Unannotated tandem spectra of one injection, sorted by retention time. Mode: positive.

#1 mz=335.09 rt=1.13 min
mz,intensity
80.9401,67
119.8456,75
123.0441,144
126.8404,79
145.0258,999
146.0300,93
172.0371,86
173.0409,101
185.0421,749
251.0499,72
269.1378,92
335.0932,830

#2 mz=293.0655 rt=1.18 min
mz,intensity
85.0289,430
159.0441,811
187.0390,808
191.0340,286
193.0497,476
195.0288,338
205.0494,341
215.0339,703
219.0652,999
221.0445,907
247.0600,839
263.0550,499
275.0549,406
293.0654,323

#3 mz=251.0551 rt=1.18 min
mz,intensity
119.0493,76
147.0441,124
149.0597,43
162.0309,42
173.0234,76
175.0390,189
177.0547,335
190.0261,61
191.0339,245
205.0495,999
206.0531,62
219.0288,343
233.0444,683
234.0482,46

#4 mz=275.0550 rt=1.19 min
mz,intensity
131.0492,218
159.0441,999
187.0389,857
191.0701,256
204.0417,364
205.0494,499
215.0339,479
216.0415,218
219.0652,819
232.0364,291
233.0443,547
247.0601,469
260.0315,744
275.0549,637

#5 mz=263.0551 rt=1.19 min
mz,intensity
147.0440,198
175.0390,377
189.0547,160
193.0495,96
195.0288,999
202.0263,107
207.0651,154
217.0495,280
220.0363,108
227.0338,126
230.0208,196
235.0601,155
245.0443,423
263.0552,118

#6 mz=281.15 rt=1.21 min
mz,intensity
147.0443,29
153.0543,18
153.0999,198
175.0388,88
179.0336,39
179.0704,24
193.0497,52
197.0444,136
207.0648,70
217.0493,22
235.0601,70
245.0440,45
263.0545,50
281.1471,999

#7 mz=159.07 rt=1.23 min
mz,intensity
55.9351,783
57.0342,204
72.9377,140
88.9688,125
90.9481,178
97.0080,170
106.9922,466
107.9507,168
114.9717,119
125.0026,419
128.9508,999
135.9453,503
146.9613,281
153.9558,174

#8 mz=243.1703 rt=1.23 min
mz,intensity
67.0548,13
84.9602,27
85.0653,403
96.0812,15
113.0600,273
114.0916,999
115.0950,34
131.1179,138
162.9735,10
208.1334,28
243.1705,18

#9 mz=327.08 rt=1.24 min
mz,intensity
61.0113,8
89.0601,32
132.0546,179
173.0210,10
174.0287,535
175.0366,206
176.0442,110
177.0520,55
229.9262,11
246.2103,9
262.0998,9
299.0901,12
309.0716,10
327.0837,999

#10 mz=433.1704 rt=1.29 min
mz,intensity
71.0496,75
81.0338,15
85.0289,28
89.0601,620
97.0287,128
99.0443,21
109.0285,26
109.0647,17
119.0490,68
127.0387,60
137.0596,186
145.0491,56
155.0701,999
156.0731,24

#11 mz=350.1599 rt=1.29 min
mz,intensity
55.0501,933
79.0216,891
213.2339,978
303.0848,836
331.2494,999

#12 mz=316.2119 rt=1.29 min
mz,intensity
84.0812,53
85.0654,88
99.0441,34
102.0916,59
115.0391,62
123.1170,58
137.0594,36
144.0655,46
155.0702,50
159.0651,248
176.0916,247
216.1229,999
217.1260,49
316.2119,145

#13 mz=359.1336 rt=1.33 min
mz,intensity
53.0393,34
61.0291,35
69.0340,163
81.0339,94
85.0289,188
97.0287,95
99.0444,93
109.0287,309
109.0649,36
119.0493,170
127.0388,261
137.0598,365
155.0701,999
187.0612,36

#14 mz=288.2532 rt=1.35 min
mz,intensity
62.0607,145
66.0520,13
69.0704,83
84.0813,15
85.0652,57
102.0916,999
103.0946,17
123.1167,38
128.1069,15
184.1693,38
202.1799,219
288.2528,403

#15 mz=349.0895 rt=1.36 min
mz,intensity
64.9865,58
185.0419,999
187.0363,439
349.0901,97

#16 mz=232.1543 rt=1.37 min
mz,intensity
55.0551,40
69.0705,31
83.0495,27
96.0811,31
97.0649,20
101.0602,50
114.0915,999
115.0754,30
115.0953,40
132.1018,176
214.1435,270
215.1473,30

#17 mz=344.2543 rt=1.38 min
mz,intensity
55.0548,20
69.0705,19
89.0601,56
96.0811,56
114.0916,999
115.0947,20
131.1180,178
214.1439,31
226.1910,21
227.1752,337
228.1590,124
244.2018,116
326.2437,139
327.2269,111

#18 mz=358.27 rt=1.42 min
mz,intensity
96.0811,134
113.1073,27
114.0915,999
115.0754,31
131.1180,52
132.1019,123
209.1646,107
227.1752,367
228.1592,649
245.1858,298
322.2478,48
340.2590,135
341.2432,201
358.2691,189

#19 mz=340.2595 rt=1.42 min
mz,intensity
64.9267,65
69.0704,140
79.0546,41
96.0811,842
97.0650,51
113.1075,330
114.0915,940
209.1647,999
210.1677,43
226.1913,120
227.1751,522
228.1597,106
322.2483,314
340.2585,621

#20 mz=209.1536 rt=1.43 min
mz,intensity
55.0549,314
83.0496,531
83.0860,251
93.0702,113
95.0495,311
107.0858,316
109.1014,149
121.1013,999
125.0961,105
151.1116,190
153.0910,100
163.1481,226
167.1430,371
203.9382,109

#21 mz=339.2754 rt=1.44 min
mz,intensity
61.0112,7
69.0704,11
96.0811,104
97.0650,6
113.1076,34
114.0915,286
131.1180,17
167.1432,10
203.0334,30
209.1653,78
226.1907,33
227.1753,141
322.2472,9
339.2751,999

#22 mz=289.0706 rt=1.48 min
mz,intensity
87.0950,27
107.0492,378
123.0447,36
127.0387,191
135.0439,57
149.0233,511
153.0180,999
167.0344,52
171.0291,177
213.9009,26
215.0700,632
243.0652,195
271.0598,31

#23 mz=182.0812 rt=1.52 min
mz,intensity
79.0548,106
81.0704,246
84.9601,103
108.0810,455
113.9636,87
125.0598,379
126.0551,310
126.0914,267
136.0756,922
154.0861,322
155.9745,143
159.0067,105
164.0704,999
182.0810,870

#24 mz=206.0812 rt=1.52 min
mz,intensity
67.0548,64
81.0701,10
95.0496,110
96.0445,23
108.0812,55
110.0604,52
122.0965,26
150.0912,267
178.0862,999
179.0898,66
206.0811,403

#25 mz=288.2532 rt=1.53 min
mz,intensity
62.0607,335
69.0705,110
84.0813,76
85.0651,28
102.0916,488
123.1168,27
128.1070,27
146.1175,13
148.1334,49
184.1695,425
188.1643,233
202.1801,367
232.1919,8
288.2529,999

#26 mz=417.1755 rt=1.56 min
mz,intensity
55.0549,42
59.0497,24
83.0496,999
85.0288,35
89.0601,376
97.0287,21
101.0601,42
109.0287,27
127.0389,33
133.0858,138
137.0596,34
155.0701,226
227.0903,23
246.0439,22

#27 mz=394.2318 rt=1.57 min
mz,intensity
225.8157,8
266.1833,304
276.2023,8
335.0320,8
377.2030,13
394.2313,999

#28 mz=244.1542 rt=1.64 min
mz,intensity
85.0652,721
86.0684,11
113.0599,423
114.0915,999
115.0757,18
115.0949,28
132.1019,168
166.9954,27
185.0057,26

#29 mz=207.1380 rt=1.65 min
mz,intensity
67.0549,148
85.0652,135
95.0859,999
107.0858,210
119.0856,354
121.1012,201
123.0805,853
147.1167,249
149.0959,493
161.1323,285
165.1272,159
184.9691,261
189.1272,273
207.1378,311

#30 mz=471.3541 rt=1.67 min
mz,intensity
63.9317,163
96.0812,216
114.0915,999
132.1020,149
209.1647,464
227.1752,603
228.1591,837
245.1856,532
322.2485,274
340.2593,350
341.2423,450
358.2698,594
453.3431,336
471.3539,520

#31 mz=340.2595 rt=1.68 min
mz,intensity
69.0704,132
79.0546,25
96.0811,809
97.0651,48
113.1075,260
114.0915,910
115.0754,26
209.1647,999
210.1681,55
226.1910,100
227.1753,473
228.1590,109
322.2487,264
340.2588,639

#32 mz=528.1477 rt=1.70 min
mz,intensity
64.0856,25
64.0891,156
170.0215,53
214.9622,15
230.0429,53
321.0948,58
339.1051,296
363.1043,25
381.1152,474
381.1609,22
382.1187,12
392.0969,17
510.1359,43
528.1471,999

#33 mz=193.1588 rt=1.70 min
mz,intensity
55.0549,211
69.0705,183
81.0704,346
83.0496,999
95.0859,148
107.0855,150
109.0648,112
109.1013,258
119.0857,142
133.1011,143
135.1168,162
137.0959,203
175.1480,158
193.1587,272

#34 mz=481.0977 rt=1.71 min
mz,intensity
153.0182,999
175.0393,32
191.0337,185
193.0494,67
195.0287,178
197.0444,93
205.0493,107
219.0647,51
221.0438,77
233.0444,278
235.0600,56
245.0437,84
247.0601,59
263.0547,138

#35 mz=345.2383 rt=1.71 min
mz,intensity
63.9902,102
69.0705,29
96.0813,75
114.0915,999
115.0754,16
132.1019,162
137.0596,40
195.1492,28
214.1440,26
227.1752,92
228.1592,581
229.1622,31
245.1861,125
327.2274,211

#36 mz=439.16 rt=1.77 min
mz,intensity
110.0308,26
139.1861,27
264.0677,28
307.1142,128
439.1562,999

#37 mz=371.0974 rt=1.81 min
mz,intensity
85.0289,565
177.0183,405
181.0495,606
191.0339,421
197.0445,293
205.0495,851
209.0443,370
219.0650,460
221.0444,380
233.0444,999
243.0285,305
247.0601,817
263.0548,334
275.0545,634

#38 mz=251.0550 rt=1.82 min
mz,intensity
119.0494,67
145.0285,48
147.0439,112
149.0596,46
162.0309,39
173.0235,76
175.0388,190
177.0545,333
190.0257,57
191.0337,266
205.0495,999
206.0531,57
219.0288,364
233.0443,655

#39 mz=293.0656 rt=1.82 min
mz,intensity
159.0440,220
187.0387,231
204.0414,218
205.0494,218
207.0286,234
215.0337,408
219.0652,718
221.0445,343
233.0439,229
243.0286,999
247.0599,547
260.0317,255
263.0547,434
275.0549,334

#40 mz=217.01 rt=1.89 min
mz,intensity
61.0113,139
79.0217,11
114.0916,120
115.0949,126
139.0004,65
157.0110,999
174.9848,28
199.0036,25
217.0139,36

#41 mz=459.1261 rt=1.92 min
mz,intensity
89.0601,64
90.0362,28
154.8509,28
157.9798,25
165.0925,24
210.9175,26
459.1255,999

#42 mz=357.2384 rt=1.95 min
mz,intensity
69.0702,34
85.0652,208
96.0810,89
112.0758,22
113.0598,140
114.0914,999
115.0946,21
132.1018,118
190.1226,58
207.1490,29
208.1330,197
227.1746,72
228.1590,214
245.1857,83

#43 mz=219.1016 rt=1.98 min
mz,intensity
131.0854,282
134.9560,156
141.0699,144
150.9506,138
157.0110,224
157.0646,179
159.0064,359
159.0805,320
174.0674,522
175.0749,150
189.0909,999
192.9623,189
201.0909,470
219.1011,438

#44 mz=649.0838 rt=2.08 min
mz,intensity
234.9891,146
331.1002,118
332.1029,97
340.9732,82
358.9845,999
359.9890,105
371.9566,97
372.9615,106
375.9873,239
376.9954,281
399.9877,185
400.9950,146
411.9864,73
436.9958,161

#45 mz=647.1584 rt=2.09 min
mz,intensity
63.9297,97
63.9335,85
185.0423,75
187.0575,64
243.0839,20
313.0890,22
331.0997,999
332.1026,52
338.0394,339
338.0777,18
339.0464,85
399.9874,19
501.1004,46
647.1555,176

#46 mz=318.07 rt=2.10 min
mz,intensity
139.0390,56
151.0390,42
153.0182,111
165.0185,40
229.0496,51
257.0442,95
261.0757,28
273.0387,34
274.0471,148
285.0392,286
286.0428,78
302.0421,932
303.0453,238
318.0689,999

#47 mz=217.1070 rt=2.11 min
mz,intensity
55.0549,92
83.0497,183
87.0445,47
89.0238,51
89.0602,74
101.0601,144
111.0444,652
127.0755,78
129.0547,58
155.0703,999
156.0737,52
157.0110,97
173.0809,390
217.1070,215

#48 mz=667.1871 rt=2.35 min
mz,intensity
57.0341,18
63.9747,16
69.0340,21
83.0496,411
85.0288,999
111.0444,250
127.0392,59
129.0547,162
171.0650,447
179.9752,15
317.0654,754
318.0686,58
530.0778,15
584.3174,17

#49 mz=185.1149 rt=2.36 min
mz,intensity
53.9396,70
61.0113,59
79.0217,51
88.9530,52
114.9561,51
116.9721,62
134.9199,92
153.0536,52
157.0112,74
161.9082,65
166.9948,109
167.9533,53
174.9855,81
185.1148,999

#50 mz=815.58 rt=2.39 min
mz,intensity
56.9264,6
117.1091,6
132.8939,6
181.8104,6
815.5809,999

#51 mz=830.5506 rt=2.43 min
mz,intensity
64.0634,164
64.0668,64
89.0600,20
159.1850,14
225.0048,13
462.4830,14
484.8629,16
830.5504,999

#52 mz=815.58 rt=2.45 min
mz,intensity
172.1696,8
247.9970,8
316.0238,9
453.4594,9
759.1191,9
815.5803,999

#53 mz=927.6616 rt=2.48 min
mz,intensity
927.6607,999

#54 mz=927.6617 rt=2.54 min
mz,intensity
64.3778,31
64.3814,11
927.6606,999

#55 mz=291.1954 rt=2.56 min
mz,intensity
57.0341,340
67.0547,334
79.0546,386
81.0702,573
105.0702,326
109.0648,564
117.0700,342
119.0854,463
131.0854,395
135.0803,999
145.1008,407
147.0805,377
149.0956,323
291.1954,710

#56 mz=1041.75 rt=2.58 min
mz,intensity
1040.7448,875
1041.7473,999

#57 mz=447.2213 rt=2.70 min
mz,intensity
63.9669,172
114.0916,103
114.9174,12
171.2237,12
314.9724,12
315.1777,29
447.2204,999

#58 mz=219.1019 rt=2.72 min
mz,intensity
129.0699,133
131.0856,292
134.9560,143
141.0697,157
157.0110,143
157.0643,175
159.0066,181
159.0804,277
169.0644,124
174.0674,490
186.0674,142
189.0909,999
201.0908,366
219.1013,382

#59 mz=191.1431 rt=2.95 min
mz,intensity
71.0497,166
105.0701,193
105.9634,143
107.0857,412
109.0648,169
109.1013,740
121.1013,306
131.0855,380
133.1011,294
135.0803,594
147.1165,210
149.0962,139
173.1324,524
191.1429,999

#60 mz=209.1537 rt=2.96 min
mz,intensity
81.0703,57
95.0860,68
107.0858,67
109.0650,999
109.1014,82
123.0805,125
135.0803,226
151.1114,111
173.1329,69
185.9277,142
186.9270,109
191.1429,239
203.9382,285
209.1528,70

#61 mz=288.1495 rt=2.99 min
mz,intensity
56.0026,24
62.0220,27
63.9656,56
63.9692,412
81.8842,25
94.0653,66
97.0652,23
117.8650,25
159.0810,32
195.0915,999
196.0950,64
196.1286,24
288.1494,640

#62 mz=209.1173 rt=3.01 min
mz,intensity
55.0549,380
67.0548,340
69.0705,288
79.0547,517
81.0703,469
93.0702,893
95.0859,999
107.0858,741
109.1014,467
121.1014,311
135.1168,667
145.1012,603
163.1118,434
203.9382,545

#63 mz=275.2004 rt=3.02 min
mz,intensity
67.0548,355
79.0547,294
81.0703,605
91.0545,434
93.0702,457
95.0858,333
105.0701,879
107.0857,394
119.0857,781
131.0856,315
133.1011,979
145.1008,319
147.1167,636
275.2000,999

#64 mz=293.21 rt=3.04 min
mz,intensity
55.0549,92
67.0547,224
79.0548,199
81.0703,495
93.0703,182
95.0858,195
105.0700,192
107.0858,155
109.0652,193
109.1015,99
119.0855,278
131.0491,999
133.1013,85
275.1996,179

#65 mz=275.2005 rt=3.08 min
mz,intensity
55.0548,193
81.0702,375
91.0545,314
93.0701,217
95.0858,313
105.0700,639
107.0858,259
119.0855,587
131.0854,228
133.1010,735
145.1010,210
147.1166,646
159.1167,212
275.1998,999

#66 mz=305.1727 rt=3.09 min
mz,intensity
64.9473,53
79.0216,50
81.0704,85
115.0365,94
228.9277,126
246.9376,120
263.9405,100
266.2248,54
280.9400,58
305.1734,999

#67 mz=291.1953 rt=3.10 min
mz,intensity
67.0547,506
79.0547,406
81.0703,790
91.0546,391
107.0493,694
107.0858,442
119.0857,588
121.0647,455
131.0856,504
135.0803,999
145.1010,468
149.0961,911
273.1840,429
291.1950,785

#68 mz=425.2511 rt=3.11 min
mz,intensity
69.9638,59
114.0915,252
138.8761,55
229.0739,124
307.1229,75
425.2496,999

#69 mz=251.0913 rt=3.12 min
mz,intensity
55.0548,48
69.0340,999
71.0132,42
71.0496,61
79.0547,118
81.0339,48
83.0495,364
85.0288,177
95.0494,54
105.0337,688
111.0442,159
123.0441,199
129.0544,78
131.0856,42

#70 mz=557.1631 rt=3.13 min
mz,intensity
53.0219,60
87.0583,62
114.0915,102
169.0464,63
211.0852,70
218.9074,62
283.2819,61
291.0835,277
308.8831,64
349.0879,644
389.1183,83
435.1252,119
480.0674,74
557.1631,999

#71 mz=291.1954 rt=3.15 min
mz,intensity
81.0703,788
91.0545,505
93.0701,628
105.0700,478
107.0494,615
107.0855,475
109.0644,435
119.0854,561
133.1008,430
135.0803,999
145.1011,444
147.0800,404
149.0960,751
291.1946,739

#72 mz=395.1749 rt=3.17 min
mz,intensity
57.0704,28
85.0653,11
96.0810,27
98.0967,999
99.0998,11
182.1538,165
311.1167,483
312.1194,28
395.1726,22

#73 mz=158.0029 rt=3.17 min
mz,intensity
55.9350,199
74.9380,41
78.9974,183
90.9479,44
97.0078,299
106.9921,980
107.9505,44
115.9641,102
117.9595,39
125.0024,999
128.9507,244
135.9451,125
146.9610,70
153.9557,38

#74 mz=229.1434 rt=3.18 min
mz,intensity
57.0341,200
57.0701,48
61.0113,55
67.0548,753
81.0704,62
83.0862,69
95.0856,61
109.1013,999
119.0856,80
144.9472,83
173.1182,53
196.9338,50
206.9174,70

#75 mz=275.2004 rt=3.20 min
mz,intensity
67.0548,421
81.0703,673
91.0546,486
93.0702,463
95.0858,466
105.0701,828
107.0858,431
119.0856,750
121.1013,316
131.0856,291
133.1011,957
145.1010,306
147.1167,710
275.2001,999

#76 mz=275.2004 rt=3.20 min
mz,intensity
67.0548,437
69.0705,327
79.0547,430
81.0703,820
91.0546,573
93.0702,535
95.0858,461
105.0701,915
107.0856,503
119.0856,953
133.1011,999
145.1009,423
147.1166,691
275.2001,870

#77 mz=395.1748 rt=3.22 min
mz,intensity
57.0704,27
85.0652,15
96.0811,23
98.0967,999
99.0999,19
182.1538,160
214.0279,14
245.1387,11
293.1066,13
294.0890,26
311.1167,509
312.1186,32
329.1969,15
395.1747,28

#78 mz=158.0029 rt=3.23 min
mz,intensity
55.9350,196
74.9380,46
78.9975,178
90.9480,46
97.0078,313
106.9921,943
107.9506,38
115.9641,111
117.9594,44
125.0025,999
128.9507,227
135.9452,118
146.9611,70
153.9556,42

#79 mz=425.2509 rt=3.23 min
mz,intensity
55.9195,49
58.0394,46
95.0864,54
104.9140,61
114.0840,57
114.0916,261
137.9677,52
425.2503,999

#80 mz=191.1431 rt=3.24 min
mz,intensity
61.0112,217
71.0497,371
105.0701,292
105.9630,252
107.0858,783
109.1014,774
121.1012,635
131.0854,434
133.1013,424
135.0807,219
147.1168,313
149.1323,235
173.1320,480
191.1429,999

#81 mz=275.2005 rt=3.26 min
mz,intensity
67.0548,286
69.0704,272
81.0703,480
91.0546,469
93.0702,295
95.0858,286
105.0700,703
107.0858,347
119.0856,637
133.1011,999
145.1013,303
147.1169,694
159.1165,251
275.2003,858

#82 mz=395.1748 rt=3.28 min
mz,intensity
57.0705,11
85.0652,11
96.0810,23
98.0967,999
99.1002,19
114.0915,35
182.1536,151
294.0906,21
311.1167,520
312.1193,38

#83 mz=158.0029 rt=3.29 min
mz,intensity
55.9350,209
74.9380,44
78.9974,212
90.9480,44
97.0078,319
106.9921,999
107.9505,44
115.9641,110
117.9595,52
125.0025,998
128.9506,243
135.9452,124
146.9611,76
153.9556,37

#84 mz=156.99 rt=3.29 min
mz,intensity
53.9397,64
61.0112,54
74.9380,266
78.9975,155
83.0859,63
92.9484,72
97.0079,354
106.9922,868
115.9642,807
116.0053,51
125.0025,999
126.9553,104
133.9500,52
133.9745,143

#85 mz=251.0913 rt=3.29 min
mz,intensity
55.0548,85
67.0548,28
69.0340,999
71.0134,30
71.0496,103
79.0546,96
83.0496,376
85.0288,173
95.0494,58
105.0337,691
106.0372,26
111.0442,179
123.0439,238
129.0545,89

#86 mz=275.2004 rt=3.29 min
mz,intensity
55.0549,249
67.0548,285
69.0704,227
81.0703,453
91.0546,399
93.0702,327
95.0858,313
105.0701,770
107.0856,351
119.0856,680
133.1010,999
145.1010,327
147.1166,637
275.2000,695

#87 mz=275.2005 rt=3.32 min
mz,intensity
67.0548,261
69.0704,239
79.0548,263
81.0703,398
91.0546,435
93.0702,296
95.0858,309
105.0701,744
107.0857,359
119.0856,663
133.1011,999
145.1011,320
147.1167,635
275.2002,999

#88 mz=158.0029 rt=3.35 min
mz,intensity
55.9351,190
74.9381,47
78.9976,203
90.9481,45
97.0080,309
106.9922,999
107.9508,37
115.9643,117
117.9596,48
125.0026,975
128.9508,237
135.9454,112
146.9613,61
153.9558,41

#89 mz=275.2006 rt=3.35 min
mz,intensity
67.0549,300
69.0705,267
79.0548,274
81.0704,533
91.0546,484
93.0703,385
95.0859,322
105.0702,791
107.0858,400
119.0857,751
133.1013,999
145.1012,295
147.1167,648
275.2003,672

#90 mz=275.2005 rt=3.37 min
mz,intensity
67.0548,291
69.0705,237
79.0547,248
81.0704,351
91.0546,390
93.0703,290
95.0859,258
105.0702,749
107.0858,323
119.0857,756
133.1012,999
145.1010,274
147.1168,666
275.2002,873

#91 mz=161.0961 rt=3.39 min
mz,intensity
55.9349,31
78.9308,34
91.0546,82
93.0701,35
105.0702,360
119.0858,91
119.9571,112
131.0855,28
133.0651,50
133.1012,999
134.1045,42
138.0337,51
143.0852,17
161.0959,372

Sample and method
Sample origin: Euphorbiaceae
Acquired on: Q-Exactive Plus
Preparation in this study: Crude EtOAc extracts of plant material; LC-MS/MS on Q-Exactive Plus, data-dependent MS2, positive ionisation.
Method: Q-Exactive Plus, ddMS2, positive mode
Extract: ethyl acetate
Setting: New Caledonia
Material: plant crude extract
Dataset: New Caledonian Euphorbiaceae part2
